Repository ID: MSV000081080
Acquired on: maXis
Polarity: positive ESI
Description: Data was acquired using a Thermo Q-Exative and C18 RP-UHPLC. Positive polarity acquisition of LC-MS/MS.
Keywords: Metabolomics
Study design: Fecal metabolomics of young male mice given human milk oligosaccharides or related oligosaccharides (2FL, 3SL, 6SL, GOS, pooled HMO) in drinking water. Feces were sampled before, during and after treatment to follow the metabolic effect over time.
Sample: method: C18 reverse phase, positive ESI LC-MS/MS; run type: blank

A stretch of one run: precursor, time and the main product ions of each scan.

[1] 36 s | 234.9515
97.061 (18), 114.872 (14), 115.053 (13), 117.073 (13), 174.986 (21), 178.069 (14), 180.924 (14), 181.958 (15), 184.973 (16), 186.939 (25), 187.026 (15), 193.948 (19), 195.936 (14), 198.929 (48), 201.947 (15), 204.960 (13), 216.943 (24), 234.951 (100)

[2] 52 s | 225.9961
65.981 (10), 97.968 (10), 103.056 (12), 104.959 (26), 120.951 (21), 138.963 (30), 140.969 (11), 154.947 (10), 156.974 (65), 158.986 (12), 166.961 (31), 170.963 (11), 174.984 (100), 175.989 (10), 184.970 (38), 192.994 (15), 200.940 (10), 212.915 (16)

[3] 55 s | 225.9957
94.074 (13), 103.058 (12), 111.083 (13), 114.947 (14), 120.955 (14), 122.968 (24), 138.966 (57), 140.960 (14), 156.976 (62), 158.973 (14), 159.896 (12), 159.989 (12), 166.960 (28), 170.109 (12), 174.986 (100), 176.979 (18), 184.969 (68), 192.961 (12)

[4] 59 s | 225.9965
97.937 (14), 104.958 (13), 113.965 (13), 115.970 (14), 120.951 (29), 138.963 (60), 140.966 (15), 141.993 (13), 156.973 (39), 158.976 (13), 160.961 (18), 166.957 (22), 170.945 (16), 174.986 (100), 176.984 (18), 182.903 (13), 184.969 (58), 194.924 (13)

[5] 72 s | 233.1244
124.084 (22), 125.002 (23), 130.019 (23), 156.026 (22), 156.974 (22), 158.919 (21), 168.971 (54), 176.940 (24), 184.967 (23), 191.966 (28), 192.941 (22), 198.930 (100), 199.930 (38), 204.964 (23), 208.923 (33), 212.967 (21), 216.942 (61), 230.929 (21)

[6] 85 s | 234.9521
87.080 (11), 158.930 (11), 166.955 (11), 168.922 (11), 170.966 (14), 174.989 (10), 178.935 (9), 180.916 (13), 183.905 (19), 191.942 (11), 198.928 (13), 199.930 (14), 200.929 (12), 208.925 (12), 212.939 (10), 216.939 (20), 222.945 (10), 234.951 (100)

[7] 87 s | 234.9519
95.087 (12), 97.994 (14), 99.991 (16), 156.971 (30), 168.926 (20), 168.980 (12), 174.983 (16), 178.920 (13), 180.917 (16), 188.986 (14), 197.064 (13), 198.929 (35), 201.857 (12), 203.944 (14), 213.931 (13), 216.940 (16), 218.929 (13), 234.950 (100)

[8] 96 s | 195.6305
98.059 (15), 110.005 (8), 110.983 (8), 115.015 (8), 116.927 (7), 120.951 (24), 125.062 (8), 134.053 (8), 138.964 (31), 141.986 (7), 154.074 (25), 156.970 (24), 157.926 (8), 168.955 (10), 170.961 (8), 174.945 (7), 174.974 (100), 179.023 (8)

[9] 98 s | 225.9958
104.958 (14), 111.997 (12), 118.919 (12), 120.953 (17), 138.963 (46), 144.047 (13), 154.937 (13), 155.978 (16), 156.975 (39), 158.988 (13), 161.115 (14), 166.959 (12), 174.985 (100), 175.989 (13), 178.956 (14), 181.099 (14), 184.969 (81), 196.958 (12)

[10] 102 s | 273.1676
115.004 (13), 141.104 (12), 168.930 (11), 186.898 (11), 189.949 (10), 192.942 (10), 198.931 (31), 200.059 (13), 214.860 (13), 216.942 (27), 227.942 (11), 231.942 (12), 234.952 (100), 244.936 (20), 245.916 (22), 248.140 (11), 255.955 (12), 273.169 (18)

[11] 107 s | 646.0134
203.062 (9), 221.035 (10), 374.868 (8), 394.269 (9), 405.019 (9), 411.861 (9), 419.831 (8), 449.531 (13), 467.481 (9), 491.262 (8), 491.323 (10), 497.459 (11), 505.293 (9), 540.232 (9), 543.234 (9), 575.137 (11), 622.019 (9), 644.008 (100)

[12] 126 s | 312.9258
88.046 (12), 146.946 (12), 167.938 (12), 176.986 (12), 194.910 (12), 200.939 (14), 205.118 (12), 239.939 (12), 256.954 (13), 276.909 (42), 277.910 (16), 278.904 (14), 278.948 (17), 294.918 (100), 299.903 (13), 308.913 (14), 309.906 (13), 312.930 (37)

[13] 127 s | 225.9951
104.956 (18), 115.970 (10), 120.954 (13), 121.952 (10), 138.964 (15), 139.092 (11), 154.942 (11), 154.982 (10), 155.939 (10), 156.973 (49), 166.957 (17), 172.910 (11), 174.911 (14), 174.987 (100), 184.969 (29), 192.958 (10), 192.994 (11), 195.035 (10)

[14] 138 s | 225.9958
100.972 (11), 104.959 (19), 116.952 (12), 120.955 (15), 122.969 (19), 138.963 (29), 139.962 (11), 140.958 (13), 156.973 (50), 158.977 (11), 161.064 (12), 162.924 (9), 165.088 (10), 166.960 (13), 174.984 (61), 175.984 (14), 184.968 (100), 186.955 (9)

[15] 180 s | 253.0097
89.944 (14), 99.985 (20), 146.063 (20), 152.947 (15), 163.023 (10), 174.987 (10), 194.018 (10), 198.931 (47), 200.925 (15), 216.944 (35), 217.938 (11), 218.939 (19), 221.929 (11), 230.923 (14), 232.938 (11), 234.952 (100), 236.954 (19), 241.914 (12)

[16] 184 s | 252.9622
97.063 (15), 97.990 (18), 112.992 (16), 159.080 (14), 165.091 (15), 174.985 (15), 198.927 (26), 203.920 (20), 208.078 (19), 208.928 (24), 216.940 (25), 230.932 (14), 232.937 (14), 234.882 (14), 234.950 (100), 235.947 (26), 236.949 (18), 248.940 (17)

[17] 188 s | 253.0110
115.961 (12), 118.086 (12), 138.966 (12), 152.053 (13), 164.999 (13), 198.930 (56), 200.931 (13), 202.985 (16), 208.922 (15), 211.022 (13), 216.942 (40), 219.919 (14), 230.933 (14), 231.927 (12), 232.936 (13), 234.953 (100), 236.947 (25), 242.942 (12)

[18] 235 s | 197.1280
82.063 (11), 98.061 (11), 120.952 (20), 124.113 (11), 135.994 (12), 138.950 (37), 139.064 (10), 140.959 (15), 142.990 (13), 156.967 (31), 157.969 (16), 158.968 (42), 168.918 (11), 170.968 (22), 174.973 (100), 175.971 (11), 176.981 (16), 178.922 (10)

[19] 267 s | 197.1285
106.990 (11), 107.027 (16), 114.955 (11), 125.069 (16), 126.047 (15), 133.006 (13), 136.068 (13), 138.950 (42), 140.956 (13), 141.139 (11), 154.074 (39), 156.961 (41), 158.961 (12), 174.973 (100), 175.976 (12), 176.972 (17), 179.971 (14), 181.018 (12)

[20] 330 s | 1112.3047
115.092 (7), 132.049 (7), 159.062 (7), 169.135 (7), 175.095 (6), 186.122 (8), 188.083 (7), 201.122 (7), 215.139 (11), 261.127 (100), 262.130 (14), 288.115 (9), 359.104 (8), 380.137 (6), 413.249 (8), 422.153 (7), 611.302 (6), 983.153 (7)

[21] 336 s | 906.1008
120.079 (70), 129.101 (100), 136.075 (36), 143.092 (37), 155.087 (26), 171.148 (25), 181.069 (25), 185.092 (26), 185.129 (37), 187.148 (25), 197.124 (34), 201.082 (24), 202.083 (27), 213.087 (26), 261.126 (28), 286.150 (24), 515.186 (24), 532.255 (25)

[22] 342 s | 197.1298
68.058 (21), 77.038 (12), 85.905 (12), 100.077 (11), 107.043 (16), 118.936 (12), 131.021 (11), 134.060 (13), 135.968 (12), 152.947 (13), 156.962 (46), 169.079 (12), 171.976 (14), 174.971 (100), 175.970 (11), 179.974 (14), 180.102 (16), 192.986 (25)

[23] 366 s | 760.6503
86.094 (37), 110.067 (27), 129.102 (61), 130.084 (32), 155.082 (30), 176.038 (100), 187.141 (25), 197.163 (28), 219.081 (22), 226.122 (24), 229.119 (28), 247.074 (40), 258.176 (29), 264.103 (76), 293.130 (27), 426.173 (30), 490.166 (26), 562.779 (25)

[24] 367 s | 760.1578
86.094 (42), 129.102 (100), 130.105 (48), 148.042 (24), 173.128 (30), 176.038 (72), 201.121 (33), 229.117 (65), 244.094 (38), 247.077 (28), 284.161 (28), 286.138 (25), 359.201 (22), 385.206 (27), 490.160 (47), 491.173 (28), 492.157 (29), 575.247 (23)

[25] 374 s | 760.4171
86.095 (54), 129.102 (61), 147.113 (37), 176.039 (100), 189.084 (39), 200.099 (43), 201.123 (85), 202.129 (36), 229.072 (31), 247.072 (53), 248.074 (33), 264.101 (76), 284.162 (35), 286.136 (36), 311.136 (41), 357.213 (32), 473.125 (42), 490.163 (47)

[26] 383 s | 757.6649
129.103 (44), 173.127 (25), 176.038 (100), 189.086 (23), 200.104 (67), 201.125 (57), 219.078 (34), 228.172 (25), 229.117 (35), 243.139 (24), 244.096 (24), 247.075 (38), 264.102 (31), 275.209 (28), 284.161 (32), 286.140 (54), 357.171 (35), 490.159 (45)

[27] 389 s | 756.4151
86.094 (35), 129.102 (93), 176.038 (100), 187.144 (44), 200.104 (46), 201.124 (94), 219.082 (79), 229.117 (43), 243.147 (55), 244.089 (35), 247.073 (52), 264.099 (49), 284.158 (42), 286.139 (90), 300.171 (52), 315.129 (40), 426.160 (33), 490.159 (40)

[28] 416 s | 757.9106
84.082 (20), 86.094 (63), 129.103 (72), 159.092 (19), 165.065 (20), 176.038 (100), 187.144 (22), 200.103 (27), 201.124 (50), 219.081 (18), 244.091 (25), 246.090 (19), 247.074 (29), 264.099 (22), 286.138 (35), 315.130 (19), 357.125 (17), 472.149 (17)

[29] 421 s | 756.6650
129.100 (35), 176.037 (100), 187.145 (20), 189.088 (19), 200.104 (21), 201.123 (59), 226.085 (17), 229.119 (24), 244.097 (19), 247.073 (54), 264.101 (29), 265.100 (21), 275.204 (20), 286.147 (28), 293.124 (17), 315.127 (17), 426.158 (17), 472.151 (18)

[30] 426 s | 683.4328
162.057 (4), 174.104 (4), 199.090 (4), 228.991 (4), 243.165 (4), 345.243 (6), 410.390 (4), 420.977 (4), 483.214 (4), 502.237 (4), 525.033 (4), 526.291 (4), 549.271 (4), 551.757 (5), 624.784 (4), 637.203 (4), 663.370 (4), 683.432 (100)

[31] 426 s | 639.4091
90.982 (5), 228.873 (3), 275.892 (4), 287.148 (4), 295.171 (3), 300.887 (5), 327.314 (4), 331.173 (3), 339.220 (5), 351.858 (3), 357.226 (4), 388.849 (3), 448.028 (4), 464.825 (3), 544.445 (3), 578.790 (5), 614.955 (3), 639.406 (100)

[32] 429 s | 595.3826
89.058 (4), 101.070 (4), 155.066 (5), 171.062 (4), 313.212 (4), 318.065 (4), 323.252 (4), 347.179 (4), 357.219 (7), 384.880 (4), 407.728 (4), 422.797 (5), 458.703 (4), 460.805 (4), 510.297 (4), 524.973 (4), 571.287 (4), 595.383 (100)

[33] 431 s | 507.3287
112.051 (5), 136.065 (4), 138.060 (5), 151.145 (4), 171.063 (5), 205.053 (4), 211.151 (4), 243.120 (8), 253.157 (5), 269.073 (4), 301.139 (10), 322.205 (5), 357.235 (5), 392.842 (5), 400.850 (4), 441.994 (5), 493.998 (4), 507.329 (100)

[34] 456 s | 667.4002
55.052 (11), 215.023 (8), 290.138 (7), 298.881 (8), 300.890 (7), 332.847 (8), 339.226 (7), 369.285 (8), 377.216 (8), 420.186 (7), 471.578 (13), 504.074 (7), 539.775 (7), 541.259 (8), 566.777 (8), 577.194 (9), 664.464 (7), 667.404 (100)

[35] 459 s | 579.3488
140.041 (8), 157.070 (7), 175.034 (7), 203.073 (7), 215.143 (6), 243.109 (7), 261.243 (7), 264.922 (7), 281.210 (7), 297.213 (7), 329.006 (8), 352.869 (8), 364.814 (7), 493.839 (7), 567.076 (8), 569.203 (9), 576.419 (10), 579.352 (100)

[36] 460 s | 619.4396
168.003 (12), 204.973 (11), 290.968 (11), 321.231 (11), 331.951 (13), 351.964 (20), 373.965 (12), 393.973 (31), 413.983 (35), 415.972 (12), 416.962 (17), 455.985 (26), 475.997 (23), 477.987 (28), 540.007 (100), 542.013 (13), 558.016 (41), 619.438 (47)

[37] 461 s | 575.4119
162.019 (11), 211.863 (12), 218.083 (13), 267.162 (37), 285.174 (26), 291.273 (11), 292.914 (12), 301.147 (15), 303.184 (16), 314.099 (12), 321.188 (14), 342.890 (11), 345.156 (13), 349.148 (15), 449.456 (11), 523.072 (11), 573.318 (11), 575.407 (100)

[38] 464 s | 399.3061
157.163 (9), 182.103 (8), 183.118 (8), 205.161 (8), 231.921 (9), 245.072 (9), 283.231 (9), 296.289 (19), 299.900 (13), 303.184 (13), 331.152 (9), 331.213 (8), 338.218 (8), 355.267 (10), 357.211 (15), 379.312 (10), 380.311 (9), 399.308 (100)

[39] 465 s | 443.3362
84.081 (13), 113.058 (10), 128.954 (11), 139.085 (13), 142.945 (10), 149.066 (10), 166.088 (13), 169.030 (11), 200.943 (11), 261.198 (13), 285.175 (10), 299.910 (11), 316.907 (12), 343.183 (15), 360.246 (11), 375.211 (11), 375.246 (10), 443.334 (100)

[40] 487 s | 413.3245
99.083 (10), 119.086 (8), 124.051 (8), 163.150 (10), 164.930 (8), 201.129 (8), 212.145 (8), 265.110 (9), 273.234 (8), 278.909 (8), 285.098 (9), 299.192 (9), 331.152 (8), 342.874 (9), 344.230 (8), 410.469 (9), 411.494 (8), 413.324 (100)

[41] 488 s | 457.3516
124.996 (10), 177.052 (12), 180.895 (12), 239.244 (9), 250.901 (9), 299.078 (10), 300.885 (10), 315.214 (15), 323.223 (10), 324.021 (10), 336.189 (12), 337.181 (12), 343.224 (9), 372.847 (10), 399.260 (9), 412.278 (10), 413.279 (10), 457.350 (100)

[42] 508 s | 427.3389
95.116 (11), 135.080 (11), 136.059 (11), 177.131 (11), 184.890 (11), 251.014 (11), 258.154 (10), 275.136 (10), 301.206 (12), 302.138 (11), 315.312 (11), 324.327 (19), 334.226 (11), 360.253 (12), 365.950 (11), 424.483 (10), 425.269 (11), 427.338 (100)

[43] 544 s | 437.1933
82.944 (20), 96.922 (14), 105.074 (13), 195.082 (13), 200.875 (15), 210.090 (13), 214.254 (13), 240.848 (13), 271.164 (14), 309.161 (13), 326.875 (13), 335.215 (13), 346.194 (15), 349.224 (13), 375.207 (14), 419.395 (15), 435.066 (13), 437.190 (100)

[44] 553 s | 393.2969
50.935 (6), 118.073 (6), 140.050 (5), 146.073 (6), 148.139 (6), 149.023 (100), 150.029 (20), 151.148 (6), 167.035 (12), 220.108 (5), 231.050 (5), 235.099 (5), 272.153 (7), 284.135 (6), 327.191 (5), 391.208 (17), 391.277 (6), 393.293 (27)

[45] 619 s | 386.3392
128.147 (15), 171.075 (13), 190.909 (13), 197.076 (11), 203.076 (14), 218.077 (14), 219.059 (14), 244.164 (13), 245.097 (10), 259.014 (10), 284.201 (10), 323.988 (12), 327.152 (11), 343.193 (11), 343.225 (10), 347.194 (10), 371.315 (10), 386.343 (100)

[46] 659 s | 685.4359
149.991 (9), 179.979 (8), 190.895 (7), 248.031 (11), 255.049 (7), 284.822 (7), 294.932 (8), 351.001 (7), 409.271 (8), 426.264 (10), 496.028 (7), 520.229 (7), 538.335 (10), 555.387 (11), 583.900 (7), 653.089 (8), 683.435 (7), 685.434 (100)

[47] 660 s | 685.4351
148.988 (8), 162.996 (10), 171.015 (6), 185.017 (6), 217.078 (6), 218.089 (7), 354.977 (13), 379.250 (6), 383.201 (7), 387.208 (8), 437.691 (8), 439.782 (8), 454.045 (6), 515.055 (7), 551.300 (8), 683.307 (7), 683.445 (9), 685.434 (100)

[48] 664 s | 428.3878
82.073 (7), 142.997 (7), 156.021 (7), 158.961 (11), 178.911 (6), 185.894 (6), 190.070 (7), 190.902 (6), 202.066 (7), 213.141 (6), 217.054 (6), 226.950 (9), 269.105 (6), 325.328 (6), 342.174 (6), 345.244 (6), 426.283 (8), 428.389 (100)

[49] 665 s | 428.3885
105.066 (10), 139.041 (9), 158.962 (13), 162.995 (9), 163.073 (9), 175.153 (9), 182.122 (9), 184.896 (10), 186.027 (9), 233.075 (8), 286.122 (9), 287.236 (9), 293.206 (8), 296.166 (9), 311.284 (8), 406.024 (9), 413.372 (14), 428.389 (100)

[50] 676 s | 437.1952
105.074 (12), 131.016 (12), 157.088 (12), 162.999 (16), 175.034 (12), 222.079 (13), 231.071 (12), 251.963 (12), 254.037 (12), 275.152 (12), 299.280 (12), 326.214 (16), 327.228 (17), 331.130 (13), 371.179 (11), 371.240 (16), 435.328 (24), 437.191 (100)

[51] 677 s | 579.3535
117.053 (10), 155.064 (10), 199.056 (9), 203.067 (9), 243.090 (10), 253.062 (9), 255.065 (11), 260.998 (9), 273.128 (12), 282.251 (9), 299.122 (11), 301.150 (9), 307.033 (9), 375.229 (9), 443.160 (9), 576.404 (13), 577.334 (11), 579.353 (100)

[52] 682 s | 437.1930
107.082 (12), 137.044 (11), 145.046 (10), 163.001 (17), 180.986 (11), 184.023 (12), 230.983 (11), 269.109 (12), 271.134 (10), 301.205 (11), 303.117 (17), 313.173 (11), 327.238 (13), 331.191 (10), 373.253 (12), 428.313 (12), 435.319 (10), 437.192 (100)

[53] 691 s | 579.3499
90.978 (27), 139.069 (11), 158.972 (10), 196.020 (11), 197.095 (11), 204.058 (12), 271.164 (13), 278.199 (11), 279.124 (11), 288.005 (10), 327.232 (14), 343.231 (18), 374.242 (11), 392.921 (11), 400.870 (12), 443.273 (11), 577.295 (12), 579.352 (100)

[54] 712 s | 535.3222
111.006 (9), 149.136 (9), 162.997 (19), 202.049 (10), 227.120 (12), 235.019 (12), 251.093 (11), 253.078 (9), 288.886 (10), 301.213 (15), 308.121 (10), 316.999 (11), 321.114 (9), 329.248 (9), 330.974 (10), 377.062 (9), 472.304 (10), 535.325 (100)

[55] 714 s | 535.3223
124.095 (14), 135.006 (11), 163.908 (10), 188.020 (9), 193.003 (11), 213.113 (11), 226.956 (10), 229.048 (12), 230.983 (11), 231.059 (12), 261.102 (11), 265.061 (14), 274.952 (9), 287.028 (11), 301.209 (16), 354.187 (12), 357.140 (10), 535.323 (100)

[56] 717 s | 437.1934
121.095 (11), 150.079 (10), 162.999 (18), 184.893 (14), 191.033 (10), 212.130 (9), 222.003 (10), 232.130 (9), 239.054 (9), 243.212 (10), 255.057 (10), 309.127 (10), 323.173 (9), 326.186 (9), 327.227 (21), 371.214 (10), 435.326 (13), 437.193 (100)

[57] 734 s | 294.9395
87.985 (18), 90.974 (23), 110.973 (18), 115.964 (100), 117.960 (69), 118.062 (13), 119.955 (21), 130.951 (14), 133.976 (22), 135.929 (14), 158.965 (67), 159.078 (13), 172.992 (14), 177.116 (14), 186.220 (14), 229.959 (19), 240.904 (14), 252.270 (13)

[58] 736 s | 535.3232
93.005 (14), 161.022 (13), 162.999 (15), 189.011 (13), 197.014 (15), 199.052 (15), 205.081 (15), 254.967 (14), 277.208 (15), 283.087 (13), 290.002 (16), 337.133 (13), 355.256 (13), 394.222 (13), 401.269 (14), 417.229 (13), 533.375 (19), 535.323 (100)

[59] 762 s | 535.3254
111.040 (11), 140.039 (11), 155.071 (10), 155.981 (11), 163.000 (11), 230.993 (10), 232.185 (10), 239.010 (11), 243.094 (11), 257.012 (11), 286.916 (14), 296.272 (11), 371.229 (12), 387.197 (11), 399.295 (11), 417.359 (13), 449.221 (13), 535.323 (100)

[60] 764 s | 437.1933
175.034 (19), 183.921 (11), 189.010 (11), 189.052 (12), 198.098 (13), 209.032 (12), 232.067 (14), 261.146 (11), 281.120 (11), 282.108 (11), 301.142 (15), 325.206 (12), 365.209 (10), 373.223 (16), 405.208 (11), 434.267 (11), 435.208 (10), 437.195 (100)

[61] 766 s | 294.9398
98.961 (9), 102.126 (10), 105.072 (8), 115.964 (100), 116.971 (8), 117.960 (26), 119.955 (14), 133.973 (9), 135.973 (14), 138.126 (9), 145.092 (8), 148.966 (9), 158.962 (9), 189.159 (8), 213.939 (9), 225.061 (9), 229.960 (10), 254.139 (9)

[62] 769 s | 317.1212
103.972 (11), 116.967 (10), 120.986 (12), 133.930 (39), 135.925 (31), 137.925 (11), 151.940 (11), 153.936 (10), 176.078 (10), 190.024 (13), 230.848 (10), 254.158 (10), 255.097 (10), 269.871 (12), 273.177 (10), 314.283 (11), 315.191 (20), 317.120 (100)

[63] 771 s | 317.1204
92.904 (9), 107.048 (13), 128.963 (10), 133.931 (23), 135.925 (26), 136.923 (10), 147.079 (9), 151.942 (19), 153.938 (14), 176.085 (11), 208.914 (9), 212.107 (10), 233.856 (9), 241.114 (13), 254.869 (10), 271.868 (11), 315.180 (19), 317.120 (100)

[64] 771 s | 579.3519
90.975 (14), 135.080 (14), 177.014 (13), 184.897 (13), 226.959 (14), 276.064 (14), 295.225 (13), 327.228 (20), 329.125 (12), 344.222 (23), 373.227 (13), 388.261 (15), 404.172 (14), 421.120 (15), 428.256 (16), 461.279 (15), 508.749 (14), 579.348 (100)

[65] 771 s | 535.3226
90.976 (18), 160.984 (11), 172.994 (11), 184.894 (11), 255.057 (11), 269.021 (13), 273.020 (14), 283.127 (13), 298.085 (11), 332.136 (12), 343.223 (21), 371.199 (12), 399.180 (13), 423.031 (11), 425.197 (13), 437.018 (13), 532.416 (13), 535.324 (100)

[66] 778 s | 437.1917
120.988 (12), 135.080 (12), 158.990 (10), 167.033 (13), 183.068 (11), 184.884 (12), 207.068 (11), 231.093 (15), 255.053 (22), 255.129 (11), 266.049 (11), 269.041 (11), 289.096 (11), 325.209 (16), 369.202 (19), 383.120 (11), 435.325 (18), 437.193 (100)

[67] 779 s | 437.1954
90.978 (7), 140.979 (8), 170.104 (8), 175.082 (9), 185.050 (10), 194.013 (7), 197.056 (9), 201.962 (7), 235.015 (10), 270.327 (8), 278.155 (8), 286.045 (8), 301.144 (8), 303.126 (8), 321.154 (8), 327.223 (12), 363.157 (9), 437.192 (100)

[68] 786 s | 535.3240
162.997 (9), 178.994 (9), 184.075 (8), 191.011 (9), 228.970 (8), 255.057 (8), 276.949 (10), 297.741 (8), 307.176 (9), 331.184 (16), 362.134 (9), 379.285 (9), 434.300 (9), 479.281 (9), 487.340 (9), 495.904 (9), 533.319 (10), 535.323 (100)

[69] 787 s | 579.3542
132.988 (10), 170.060 (11), 178.903 (12), 243.060 (10), 249.009 (10), 255.056 (13), 260.145 (10), 279.021 (12), 299.194 (10), 305.127 (10), 317.116 (10), 341.201 (11), 343.216 (16), 389.245 (13), 392.858 (10), 487.050 (10), 523.299 (10), 579.347 (100)

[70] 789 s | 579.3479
90.973 (11), 176.856 (12), 222.005 (12), 237.038 (11), 255.059 (16), 257.018 (11), 273.072 (10), 278.968 (11), 328.240 (13), 329.223 (11), 405.291 (11), 411.107 (10), 441.258 (10), 444.145 (11), 455.291 (10), 473.155 (14), 519.409 (10), 579.350 (100)

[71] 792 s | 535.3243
90.986 (15), 139.034 (11), 155.029 (11), 158.967 (11), 164.002 (11), 164.081 (10), 179.005 (13), 185.212 (10), 185.916 (14), 215.032 (11), 226.950 (11), 240.050 (11), 282.887 (11), 339.096 (12), 339.126 (10), 343.234 (20), 425.119 (13), 535.324 (100)

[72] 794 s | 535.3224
90.975 (11), 160.994 (11), 163.006 (12), 169.006 (11), 204.066 (13), 217.078 (11), 221.130 (12), 234.937 (12), 240.115 (14), 269.076 (12), 301.214 (15), 321.175 (12), 322.134 (14), 343.220 (11), 353.243 (12), 354.983 (12), 469.233 (11), 535.324 (100)

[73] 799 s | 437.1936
158.960 (23), 169.020 (12), 185.166 (14), 241.056 (13), 255.183 (12), 267.127 (14), 271.128 (14), 273.076 (14), 282.138 (12), 301.220 (12), 325.211 (29), 327.226 (27), 340.166 (13), 367.062 (13), 372.145 (13), 390.148 (12), 435.254 (14), 437.193 (100)

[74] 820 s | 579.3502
90.979 (11), 113.060 (12), 140.041 (8), 149.019 (10), 182.847 (8), 187.074 (8), 216.966 (8), 217.087 (8), 249.750 (11), 255.055 (9), 311.119 (8), 327.225 (12), 343.230 (12), 373.234 (15), 415.067 (9), 465.044 (9), 508.279 (9), 579.349 (100)

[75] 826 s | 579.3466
116.991 (11), 139.039 (14), 187.108 (11), 193.009 (12), 194.129 (10), 210.108 (13), 243.168 (14), 254.086 (10), 311.151 (11), 327.225 (39), 345.167 (11), 363.180 (10), 373.230 (11), 399.113 (10), 410.294 (10), 450.304 (12), 533.123 (10), 579.351 (100)

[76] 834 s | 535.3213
90.972 (11), 148.980 (12), 158.965 (12), 162.997 (12), 198.031 (11), 233.006 (11), 246.071 (19), 281.103 (12), 301.214 (20), 315.192 (11), 343.219 (11), 355.191 (11), 380.919 (12), 401.274 (12), 406.989 (12), 417.187 (12), 449.206 (11), 535.321 (100)
